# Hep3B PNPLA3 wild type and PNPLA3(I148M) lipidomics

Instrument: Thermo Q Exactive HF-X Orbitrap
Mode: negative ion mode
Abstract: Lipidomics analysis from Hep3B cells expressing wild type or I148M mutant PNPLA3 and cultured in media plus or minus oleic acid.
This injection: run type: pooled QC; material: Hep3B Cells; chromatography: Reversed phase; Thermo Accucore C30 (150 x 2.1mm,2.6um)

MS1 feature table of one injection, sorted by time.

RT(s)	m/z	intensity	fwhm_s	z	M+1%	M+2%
712	926.535	1.2e5	9	-	-	-
712	958.534	1.1e5	10	-	-	-
712	862.597	1.0e5	19	-	-	-
712	1494.132	7.7e4	10	-	-	-
712	509.494	7.7e4	16	-	-	-
712	732.545	6.5e4	15	-	-	-
712	829.009	5.8e4	7	-	-	-
713	650.498	2.4e5	7	1	44	-
713	790.647	1.5e5	10	-	-	-
713	832.588	1.3e5	14	-	-	-
713	1537.113	1.1e5	15	-	-	-
713	898.570	9.4e4	20	-	-	-
713	1638.158	4.9e4	7	-	-	-
714	851.564	1.5e5	44	-	-	-
714	1600.148	1.1e5	10	1	76	-
714	313.079	7.6e4	7	-	-	-
714	1523.101	6.6e4	10	-	-	-
714	965.554	5.2e4	8	-	-	-
715	708.546	2.4e5	7	-	-	-
715	794.572	1.9e5	15	-	-	-
715	1576.135	1.1e5	20	-	-	-
715	297.162	8.0e4	27	-	-	-
715	863.600	7.1e4	6	-	-	-
715	1169.257	6.6e4	4	-	-	-
715	876.498	6.5e4	24	-	-	-
716	223.028	2.1e5	10	-	-	-
716	819.587	2.0e5	18	-	-	-
716	239.059	1.8e5	8	-	-	-
716	923.583	1.4e5	16	-	-	-
716	790.627	1.4e5	10	-	-	-
716	756.555	1.4e5	14	-	-	-
716	920.517	1.2e5	12	-	-	-
716	483.442	1.1e5	62	-	-	-
716	1562.126	7.7e4	26	-	-	-
717	1486.086	8.7e4	8	1	95	-
718	870.481	9.2e4	6	-	-	-
718	843.536	6.5e4	6	-	-	-
718	807.553	6.2e4	15	-	-	-
718	849.549	2.6e5	11	-	-	-
718	922.579	2.4e5	23	-	-	-
718	810.567	2.2e5	12	1	67	-
718	875.566	2.0e5	10	1	71	-
718	787.597	1.1e5	12	-	-	-
718	294.179	9.1e4	17	-	-	-
718	495.478	8.6e4	39	-	-	-
718	242.176	5.9e4	10	-	-	-
719	857.602	2.2e5	16	-	-	-
719	1548.103	1.5e5	7	1	91	62
719	1530.052	1.3e5	9	1	107	-
719	1510.083	1.2e5	9	1	120	-
719	770.720	1.1e5	7	-	-	-
719	1506.054	1.1e5	4	1	92	60
719	672.498	1.1e5	16	1	39	-
719	758.402	1.1e5	6	-	-	-
719	221.154	6.5e4	26	-	-	-
720	894.481	1.8e5	5	1	41	-
720	453.431	1.7e5	65	-	-	-
720	411.384	1.3e5	30	-	-	-
720	1517.129	1.2e5	8	1	82	49
720	1536.108	1.0e5	23	-	-	-
720	744.597	6.1e4	7	-	-	-
720	1554.052	4.9e4	5	-	-	-
721	955.553	3.0e5	7	1	54	-
721	762.600	1.8e5	27	-	-	-
721	900.499	1.6e5	9	1	65	-
721	764.136	9.9e4	7	-	-	-
721	798.537	9.7e4	10	-	-	-
721	757.559	9.2e4	14	-	-	-
721	1655.108	8.8e4	6	-	-	-
721	1551.118	8.7e4	9	-	-	-
721	1653.097	6.8e4	5	-	-	-
721	1522.091	6.4e4	5	-	-	-
722	884.564	2.3e5	31	-	-	-
722	836.583	2.3e5	17	-	-	-
722	1512.096	1.2e5	10	1	67	-
722	770.496	1.1e5	10	1	73	-
722	878.512	1.1e5	10	-	-	-
722	219.878	7.9e4	38	-	-	-
722	1557.072	6.2e4	5	-	-	-
722	407.169	5.0e4	10	-	-	-
723	439.416	1.8e5	83	-	-	-
723	705.522	8.1e4	25	-	-	-
723	806.554	7.9e4	6	-	-	-
723	868.599	7.9e4	32	-	-	-
723	1538.111	7.6e4	16	-	-	-
723	474.286	6.3e4	7	-	-	-
723	831.647	5.1e4	19	-	-	-
723	815.649	4.3e4	6	-	-	-
724	760.550	1.1e5	27	-	-	-
724	903.517	6.5e4	8	-	-	-
724	897.502	8.3e4	5	-	-	-
725	796.511	2.3e5	10	1	52	-
725	467.447	1.5e5	64	-	-	-
725	736.550	1.2e5	23	-	-	-
725	837.586	1.1e5	20	-	-	-
725	1539.115	5.3e4	4	-	-	-
726	867.596	2.2e5	20	-	-	-
726	698.514	8.7e4	6	-	-	-
726	645.450	4.8e4	6	-	-	-
726	271.228	4.3e4	23	-	-	-
727	952.551	6.6e4	14	-	-	-
727	1498.081	5.4e4	3	-	-	-
728	757.647	3.4e5	10	1	60	17
728	848.544	1.8e5	8	-	-	-
728	742.632	7.7e4	27	-	-	-
728	1275.795	7.7e4	5	1	64	-
728	236.105	7.3e4	31	-	-	-
728	774.639	6.5e4	4	-	-	-
728	233.930	6.2e4	34	-	-	-
728	864.498	5.8e4	14	-	-	-
729	214.463	1.3e5	10	-	-	-
729	1120.022	1.1e5	3	-	-	-
729	586.628	6.7e4	7	-	-	-
729	578.435	6.6e4	7	-	-	-
729	608.507	6.5e4	7	-	-	-
729	866.511	5.6e4	5	-	-	-
729	211.097	5.3e4	24	-	-	-
729	302.833	5.0e4	11	-	-	-
729	409.311	4.4e4	16	-	-	-
730	861.550	3.3e5	6	-	-	-
730	846.527	1.3e5	7	1	47	-
730	582.258	1.2e5	6	-	-	-
730	241.996	9.6e4	54	-	-	-
730	1290.035	6.6e4	3	1	96	-
730	626.538	6.4e4	8	-	-	-
730	227.092	5.9e4	10	-	-	-
730	239.092	5.9e4	17	-	-	-
730	858.484	5.8e4	10	-	-	-
730	207.088	5.6e4	25	-	-	-
730	727.600	5.5e4	8	-	-	-
730	786.568	5.3e4	20	-	-	-
730	650.198	5.1e4	5	-	-	-
730	650.811	4.7e4	6	-	-	-
730	229.144	4.5e4	20	-	-	-
730	313.238	4.2e4	28	-	-	-
730	264.934	3.8e4	18	-	-	-
731	668.548	3.1e5	8	1	55	-
731	696.488	2.8e5	8	1	58	-
731	735.582	1.7e5	30	-	-	-
731	888.499	1.5e5	5	1	42	-
731	737.679	1.1e5	7	-	-	-
731	485.000	1.0e5	27	-	-	-
731	882.482	9.7e4	8	-	-	-
731	582.777	9.3e4	6	-	-	-
731	482.335	6.6e4	14	-	-	-
731	871.551	6.2e4	10	-	-	-
731	816.521	6.1e4	4	-	-	-
731	749.571	6.1e4	5	-	-	-
731	840.617	6.0e4	8	-	-	-
731	537.529	5.6e4	7	-	-	-
731	752.913	4.3e4	5	-	-	-
731	798.564	4.0e4	19	-	-	-
731	735.520	1.4e5	7	1	36	-
731	934.648	1.3e5	8	1	66	-
731	816.510	9.3e4	5	1	58	-
731	738.682	8.6e4	6	-	-	-
731	304.914	7.1e4	4	-	-	-
731	474.286	6.9e4	11	-	-	-
731	956.485	6.0e4	5	-	-	-
731	468.450	5.8e4	10	-	-	-
731	621.521	5.5e4	9	-	-	-
731	248.953	5.2e4	15	-	-	-
731	412.388	4.6e4	11	-	-	-
731	845.534	4.6e4	17	-	-	-
731	462.323	4.3e4	10	-	-	-
731	277.145	4.0e4	8	-	-	-
732	715.613	9.5e4	29	-	-	-
732	454.435	7.0e4	21	-	-	-
733	212.979	3.0e5	63	-	-	-
733	570.510	1.3e5	7	1	50	-
733	1122.716	1.2e5	8	1	76	-
733	244.985	1.2e5	61	-	-	-
733	736.585	8.0e4	28	-	-	-
733	499.435	7.0e4	10	-	-	-
733	841.625	4.6e4	23	-	-	-
734	862.558	3.0e5	10	1	51	-
734	763.602	1.5e5	19	1	40	-
734	859.589	1.3e5	20	-	-	-
734	638.498	9.1e4	6	-	-	-
734	719.586	7.2e4	32	1	55	-
734	484.445	4.1e4	6	-	-	-
735	880.533	1.3e5	11	1	70	-
735	930.623	6.7e4	16	1	51	-
735	269.212	4.3e4	12	-	-	-
736	761.535	3.6e5	13	1	41	-
736	248.973	1.5e5	42	-	-	-
736	896.499	1.4e5	9	1	40	-
736	970.502	9.7e4	8	-	-	-
736	967.553	6.0e4	5	-	-	-
736	743.633	4.3e4	12	-	-	-
737	902.514	1.6e5	13	1	62	-
737	769.572	1.3e5	13	1	56	-
737	964.484	7.0e4	8	-	-	-
737	228.905	5.9e4	11	-	-	-
737	657.475	3.8e4	12	-	-	-
738	826.635	1.3e5	14	-	-	-
738	860.591	7.8e4	20	-	-	-
738	903.606	6.1e4	9	-	-	-
738	926.533	4.6e4	7	-	-	-
738	316.948	4.1e4	16	-	-	-
